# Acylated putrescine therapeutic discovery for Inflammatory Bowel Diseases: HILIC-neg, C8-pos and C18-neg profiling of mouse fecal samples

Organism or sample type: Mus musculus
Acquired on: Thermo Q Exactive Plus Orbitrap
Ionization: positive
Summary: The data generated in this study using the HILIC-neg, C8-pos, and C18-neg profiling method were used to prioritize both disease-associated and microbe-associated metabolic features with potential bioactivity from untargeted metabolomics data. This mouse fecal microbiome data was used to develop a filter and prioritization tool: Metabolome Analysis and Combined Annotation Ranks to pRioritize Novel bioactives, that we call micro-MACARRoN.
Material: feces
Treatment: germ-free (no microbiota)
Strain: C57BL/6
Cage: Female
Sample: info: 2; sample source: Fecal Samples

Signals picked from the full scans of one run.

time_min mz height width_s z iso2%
4.98 717.547 4.3e5 4 1 -
4.98 570.457 3.7e5 11 - -
4.98 747.593 3.7e5 4 - -
4.98 319.263 2.7e5 2 - -
4.98 241.180 2.3e5 3 - -
4.98 556.406 4.3e5 6 - -
4.98 774.604 3.8e5 4 - -
4.98 380.287 3.1e5 3 - -
4.98 596.416 2.6e5 4 - -
4.99 399.310 1.2e6 6 - -
4.99 688.484 6.4e5 5 2 -
4.99 425.266 3.7e5 3 - -
4.99 741.999 3.4e5 5 - -
4.99 777.606 2.4e5 5 - -
4.99 601.936 2.3e5 3 - -
4.99 600.432 1.1e6 6 1 -
4.99 400.378 9.4e5 4 1 -
4.99 666.471 8.7e5 6 2 -
4.99 526.431 6.7e5 14 1 -
4.99 377.299 4.9e5 6 - -
4.99 509.271 4.6e5 5 - -
4.99 504.345 3.0e5 3 - -
4.99 287.237 2.7e5 4 - -
5.00 644.458 1.3e6 6 2 -
5.00 379.284 1.0e6 3 - -
5.00 333.300 4.3e5 12 - -
5.00 395.356 3.6e5 5 - -
5.00 710.998 3.4e5 4 - -
5.00 763.010 2.9e5 2 - -
5.00 479.676 2.4e5 6 3 -
5.00 401.266 1.3e6 6 - -
5.01 741.498 5.1e5 6 1 -
5.01 556.907 4.4e5 3 - -
5.01 462.298 3.6e5 4 - -
5.01 600.934 7.3e5 5 - -
5.01 350.326 6.6e5 11 - -
5.01 396.311 4.8e5 6 - -
5.01 359.316 3.7e5 96 - -
5.01 543.036 2.2e5 3 - -
5.02 578.419 5.6e5 5 2 -
5.02 377.325 4.7e5 6 - -
5.02 417.278 4.2e5 10 1 -
5.02 402.268 5.0e5 7 - -
5.03 404.266 3.2e5 7 - -
5.04 300.290 1.2e6 6 1 -
5.04 322.272 2.7e5 4 - -
5.04 289.274 4.3e5 7 1 -
5.04 368.259 3.9e5 9 1 -
5.04 636.442 2.2e5 5 - -
5.05 403.262 1.2e6 11 - -
5.05 328.267 8.6e5 11 - -
5.05 346.278 5.8e5 9 - -
5.05 372.347 4.7e5 4 1 -
5.05 371.101 3.5e5 7 1 -
5.05 343.284 2.8e5 3 1 -
5.06 480.309 1.1e6 4 1 -
5.06 365.267 3.2e5 4 1 -
5.07 301.214 1.1e6 3 1 -
5.07 317.179 1.0e6 4 1 -
5.07 323.196 8.8e5 3 1 -
5.07 724.493 5.1e5 6 1 -
5.07 320.259 4.4e5 3 1 -
5.07 279.232 3.3e5 4 - -
5.07 617.385 2.3e5 3 1 -
5.07 392.288 3.4e5 71 - -
5.08 748.005 5.2e5 6 2 -
5.08 385.166 4.7e5 5 - -
5.08 703.509 3.1e5 6 2 -
5.08 681.495 3.1e5 6 - -
5.08 453.154 2.5e5 6 1 -
5.08 511.520 1.1e6 4 1 -
5.08 492.331 3.6e5 5 - -
5.08 725.524 2.6e5 6 2 -
5.09 287.306 5.6e5 5 1 -
5.09 614.429 2.6e5 6 - -
5.09 749.008 2.4e5 5 - -
5.10 428.374 7.0e5 4 1 -
5.10 533.502 6.3e5 3 1 -
5.10 724.995 3.7e5 6 - -
5.10 294.219 2.9e5 4 - -
5.10 491.328 1.3e6 5 - -
5.10 354.337 6.2e5 6 1 -
5.11 449.154 5.0e5 8 1 9
5.11 238.067 4.1e5 8 - -
5.12 659.482 2.4e5 7 - -
5.12 237.075 9.3e5 9 - -
5.12 608.523 5.8e5 5 1 -
5.12 252.046 2.7e5 7 - -
5.13 296.220 7.1e5 11 - -
5.13 427.304 2.8e5 4 1 -
5.14 270.279 7.9e5 5 1 -
5.14 513.681 3.1e5 5 3 -
5.15 770.018 4.4e5 7 - -
5.16 600.325 2.5e5 3 - -
5.17 717.505 4.8e5 5 2 -
5.17 770.520 3.2e5 6 2 -
5.17 651.466 1.2e6 6 1 -
5.17 484.348 3.1e5 4 - -
5.17 349.238 2.6e5 6 1 -
5.17 469.673 2.6e5 5 - -
5.17 315.232 2.2e5 3 - -
5.17 673.479 9.1e5 5 2 -
5.17 695.492 7.9e5 5 2 -
5.17 585.427 3.8e5 4 2 -
5.18 379.262 1.1e6 2 1 -
5.18 502.327 4.4e5 3 1 -
5.18 403.282 3.8e5 3 - -
5.18 630.456 3.4e5 3 - -
5.18 629.453 1.2e6 5 2 -
5.18 485.272 5.1e5 2 1 -
5.18 393.279 3.9e5 2 - -
5.18 397.273 3.7e5 4 - -
5.19 607.440 4.5e5 4 - -
5.19 708.543 2.2e5 2 - -
5.19 709.540 1.1e6 3 - -
5.19 483.224 7.3e5 3 1 -
5.19 497.240 4.5e5 2 - -
5.19 479.319 2.8e5 1 - -
5.19 358.283 2.8e5 1 - -
5.19 376.342 2.7e5 3 - -
5.19 586.540 2.3e5 2 - -
5.19 528.356 2.2e5 4 - -
5.20 700.590 1.3e6 2 1 -
5.20 651.968 1.1e6 5 - -
5.20 482.362 8.1e5 3 - -
5.20 699.592 3.5e5 2 - -
5.20 551.212 2.8e5 2 - -
5.20 371.238 2.8e5 2 - -
5.20 548.707 2.3e5 3 - -
5.20 421.253 1.3e6 3 1 -
5.20 266.173 6.1e5 3 - -
5.20 534.032 4.9e5 1 - -
5.20 452.374 3.7e5 3 - -
5.20 708.506 3.1e5 2 - -
5.21 548.372 7.2e5 3 1 -
5.21 338.342 6.9e5 19 - -
5.21 353.295 5.1e5 2 - -
5.21 387.326 1.2e6 4 - -
5.21 460.280 4.7e5 2 - -
5.21 652.541 7.1e5 2 - -
5.21 416.240 6.5e5 3 - -
5.21 1044.793 5.7e5 1 - -
5.21 813.501 5.7e5 2 - -
5.21 650.541 5.2e5 2 - -
5.23 669.547 8.7e5 2 - -
5.23 760.533 7.1e5 3 - -
5.23 326.306 1.2e6 6 - -
5.24 356.275 1.0e6 5 - -
5.24 332.261 1.1e6 4 - -
5.25 1043.789 1.0e6 6 - -
5.25 710.013 6.4e5 3 - -
5.25 655.336 1.1e6 5 - -
5.25 1037.772 1.0e6 3 - -
5.25 354.281 7.8e5 2 - -
5.26 709.511 1.3e6 2 - -
5.26 707.503 1.1e6 6 - -
5.26 637.306 1.1e6 4 - -
5.27 605.405 1.2e6 4 - -
5.27 614.426 6.8e5 3 - -
5.28 689.583 9.8e5 7 - -
5.28 747.520 8.9e5 5 - -
5.28 429.253 1.3e6 4 - -
5.28 452.394 6.6e5 4 - -
5.28 1044.791 4.8e5 1 - -
5.29 389.326 8.9e5 5 - -
5.29 645.397 6.2e5 2 - -
5.30 353.295 6.3e5 2 - -
5.30 799.040 5.8e5 4 2 -
5.30 330.337 4.5e5 32 - -
5.30 371.296 5.2e5 4 - -
5.30 289.293 3.9e5 34 - -
5.30 708.507 3.4e5 2 - -
5.31 387.326 1.0e6 5 - -
5.31 728.604 9.4e5 3 - -
5.31 416.240 8.2e5 3 - -
5.31 538.704 6.5e5 2 - -
5.31 356.352 5.1e5 3 - -
5.31 408.368 4.8e5 5 - -
5.31 392.317 3.9e5 2 - -
5.31 699.593 3.5e5 2 - -
5.31 700.590 1.2e6 3 - -
5.31 483.224 8.4e5 3 - -
5.31 540.448 5.7e5 3 - -
5.31 480.316 5.5e5 4 - -
5.31 533.028 4.0e5 3 - -
5.31 769.041 3.9e5 2 - -
5.32 497.240 4.3e5 2 - -
5.32 771.530 3.3e5 2 - -
5.32 641.445 2.7e5 2 - -
5.32 578.437 2.5e5 4 - -
5.32 503.696 4.9e5 4 - -
5.32 284.267 3.2e5 4 - -
5.33 316.321 8.1e5 35 - -
5.33 677.553 4.5e5 3 - -
5.33 708.544 2.7e5 2 - -
5.33 489.355 3.5e5 2 - -
5.33 716.549 1.2e6 6 - -
5.33 441.253 5.3e5 3 - -
5.33 725.015 5.0e5 5 2 -
5.33 553.380 4.6e5 3 - -
5.33 376.333 3.7e5 4 - -
5.33 506.332 3.6e5 2 - -
5.33 438.244 3.0e5 2 - -
5.33 455.268 2.3e5 2 - -
5.33 548.038 2.3e5 4 - -
5.34 726.605 7.8e5 4 - -
5.34 737.609 2.7e5 2 - -
5.34 533.363 2.7e5 2 - -
5.34 738.606 1.3e6 2 1 -
5.34 752.620 3.4e5 3 - -
5.34 592.365 3.1e5 2 - -
5.34 474.345 2.9e5 5 - -
5.34 447.270 2.4e5 4 - -
5.35 735.577 1.2e6 3 1 16
5.35 395.256 1.0e6 5 1 -
5.35 702.500 8.1e5 6 1 -
5.35 675.487 3.3e5 3 - -
5.35 383.296 3.3e5 3 - -
5.35 562.379 2.2e5 4 - -
5.35 341.296 8.9e5 4 - -
5.35 724.513 6.9e5 7 - -
5.35 413.343 5.1e5 3 - -
5.35 399.327 4.9e5 3 - -
5.35 423.288 4.5e5 2 - -
5.35 486.296 2.8e5 4 - -
5.35 614.950 2.3e5 3 - -
5.36 414.338 1.2e6 4 1 -
5.36 658.474 8.9e5 5 2 -
5.36 719.552 5.3e5 5 1 -
5.36 360.309 3.9e5 3 - -
5.36 303.289 3.3e5 4 - -
5.36 579.510 2.4e5 3 - -
5.36 649.472 5.6e5 5 - -
5.36 508.378 3.9e5 3 - -
5.36 373.211 2.2e5 5 - -
5.37 352.321 6.3e5 26 - -
5.37 779.632 2.6e5 4 1 -
5.37 467.280 2.4e5 4 - -
5.37 655.489 8.1e5 6 - -
5.37 568.055 4.3e5 4 3 -
5.37 393.199 3.7e5 8 - -
5.37 742.565 2.9e5 3 - -
5.37 680.487 1.2e6 7 2 -
5.37 743.561 1.2e6 4 1 -
5.37 753.617 1.0e6 5 1 14
5.37 351.230 9.3e5 4 - -
5.37 305.247 5.5e5 4 1 -
5.37 427.390 3.5e5 4 - -
5.37 659.477 2.5e5 4 - -
5.37 324.281 2.4e5 3 - -
5.38 378.267 6.2e5 5 - -
5.38 337.205 3.2e5 5 - -
5.38 372.310 2.8e5 6 - -
5.38 355.284 5.8e5 8 - -
5.38 365.201 2.6e5 5 - -
5.39 405.278 1.3e6 3 1 -
5.39 379.216 9.0e5 5 - -
5.39 393.278 8.5e5 3 1 -
5.39 263.237 3.6e5 6 - -
5.39 636.462 3.1e5 6 2 -
5.39 270.279 3.1e5 5 - -
5.39 337.274 3.0e5 8 - -
5.39 645.417 2.8e5 4 - -
5.39 349.212 9.4e5 4 1 -
5.39 304.233 7.2e5 3 - -
5.39 337.168 4.0e5 5 1 -
5.39 404.282 3.8e5 3 - -
5.39 419.294 3.2e5 3 - -
5.39 623.435 3.1e5 4 1 -
5.39 352.233 2.8e5 3 - -
5.40 943.716 7.6e5 2 1 17
5.40 917.623 5.0e5 3 1 24
5.40 401.198 3.3e5 8 - -
5.41 923.640 5.3e5 5 1 22
5.41 378.232 3.8e5 5 1 -
5.41 351.221 2.7e5 5 - -
5.41 683.388 2.4e5 4 - -
5.41 432.384 5.9e5 4 - -
5.41 450.298 5.2e5 3 1 -
5.41 739.534 3.1e5 8 2 -
5.41 656.492 2.9e5 7 - -
5.41 783.565 2.5e5 6 - -
5.41 339.163 2.3e5 3 - -
5.41 806.549 2.3e5 3 2 -
5.42 336.326 1.3e6 7 1 -
5.43 627.434 6.0e5 6 1 -
5.43 247.133 2.8e5 6 - -
5.43 387.182 8.8e5 8 1 -
5.43 537.701 4.4e5 3 3 -
5.43 689.404 3.2e5 6 - -
5.44 761.550 2.8e5 6 - -
5.44 356.316 2.7e5 3 - -
5.44 784.066 2.6e5 2 - -
5.44 421.306 2.5e5 6 - -
5.45 308.295 5.5e5 5 1 -
5.45 361.272 2.8e5 4 - -
5.45 558.720 2.8e5 5 - -
5.45 718.026 2.4e5 4 - -
5.45 528.386 2.4e5 6 - -
5.45 762.051 2.3e5 4 - -
5.45 504.307 1.3e6 4 1 -
5.45 497.432 3.1e5 7 - -
5.46 438.299 6.0e5 4 1 -
5.46 526.289 4.5e5 3 1 -
5.46 552.710 3.0e5 6 3 -
5.46 455.170 2.6e5 5 - -
5.46 300.290 2.4e5 6 - -
5.47 552.376 2.8e5 6 - -
5.48 394.296 3.9e5 6 1 -
5.48 385.235 1.0e6 6 1 -
5.48 394.331 4.9e5 5 1 -
5.48 558.052 4.0e5 7 3 -
5.48 273.258 3.5e5 4 - -
5.49 566.349 1.1e6 8 1 -
5.50 552.394 2.7e5 6 - -
5.51 494.027 2.3e5 7 - -
5.52 537.719 3.3e5 6 3 -
5.52 508.368 4.5e5 6 3 -
5.53 424.283 7.2e5 4 1 -
5.53 296.220 7.0e5 7 1 -
5.53 731.521 5.5e5 6 2 -
5.53 449.154 4.8e5 9 1 -
5.53 753.534 4.6e5 6 2 -
5.53 523.043 3.6e5 7 3 -
5.53 572.727 3.3e5 7 3 -
5.53 493.692 3.2e5 7 - -
5.53 459.403 2.5e5 5 - -
5.53 250.178 4.6e5 3 1 -
5.53 775.547 3.2e5 8 2 -
5.53 479.017 2.7e5 6 - -
5.53 741.507 2.2e5 6 - -
5.54 710.010 5.4e5 6 2 -
5.54 587.403 3.1e5 6 3 -
5.54 348.290 3.6e5 4 - -
5.54 253.253 2.9e5 5 - -
5.54 643.469 2.3e5 10 2 -
5.54 687.496 5.0e5 7 2 -
5.55 580.365 1.1e6 4 1 6
5.55 383.256 1.0e6 4 1 7
5.55 711.576 8.1e5 3 1 11
5.55 697.560 7.6e5 5 1 11
5.55 458.400 6.9e5 5 - -
5.55 288.922 2.5e5 6 - -
5.55 709.509 6.5e5 6 - -
5.55 249.185 3.5e5 7 1 -
5.56 376.343 7.4e5 5 1 -
5.56 356.280 3.1e5 5 - -
5.56 665.984 2.9e5 6 - -
5.56 402.339 2.8e5 5 1 -
5.57 591.762 2.3e5 4 3 -
5.58 557.382 3.5e5 6 3 -
5.58 562.410 2.5e5 6 3 -
5.58 237.075 9.8e5 23 - -
5.58 761.483 5.3e5 3 1 13
5.58 393.278 5.0e5 4 1 -
5.58 665.482 3.5e5 7 1 -
5.59 435.270 2.6e5 3 1 -
5.59 325.212 3.6e5 4 1 -
5.59 572.370 3.3e5 3 1 -
5.60 374.307 4.5e5 6 - -
5.60 421.254 4.1e5 5 1 -
5.60 412.379 3.7e5 4 1 -
5.60 557.048 3.6e5 6 - -
5.61 379.263 5.8e5 6 - -
5.61 404.316 4.3e5 4 1 -
5.61 313.205 3.3e5 5 1 -
5.62 598.432 3.1e5 4 - -
5.62 790.571 2.4e5 6 2 -
5.62 571.722 2.4e5 7 - -
5.62 295.195 1.3e6 5 1 -
5.62 355.216 1.1e6 5 1 -
5.62 341.200 5.2e5 4 1 -
5.62 377.198 5.2e5 5 1 -
5.62 635.388 3.1e5 4 1 -
5.62 354.232 2.8e5 4 - -
5.63 324.290 1.3e6 3 1 -
5.63 573.417 1.2e6 4 1 -
5.63 329.245 1.1e6 2 1 -
5.63 327.221 7.8e5 4 1 -
5.63 351.227 7.4e5 3 1 -
5.63 278.246 5.4e5 7 1 -
5.63 641.405 4.5e5 5 1 -
5.63 851.639 3.3e5 4 1 -
5.63 845.623 3.1e5 3 1 -
5.63 369.199 3.0e5 4 - -
5.63 393.298 2.5e5 3 - -
5.63 685.490 2.3e5 3 1 -
5.63 577.399 4.8e5 5 - -
5.64 491.293 5.1e5 3 1 -
5.64 490.374 3.3e5 4 - -
5.64 513.275 2.4e5 2 - -
5.64 328.321 4.4e5 4 1 -
5.65 350.305 2.5e5 6 1 -
5.65 492.324 2.4e5 3 1 -
5.65 445.384 2.4e5 6 - -
5.65 768.558 2.3e5 7 2 -
5.66 377.268 1.0e6 9 1 -
5.66 256.227 2.9e5 10 - -
5.66 266.173 9.8e5 8 1 -
5.66 315.289 8.1e5 3 1 -
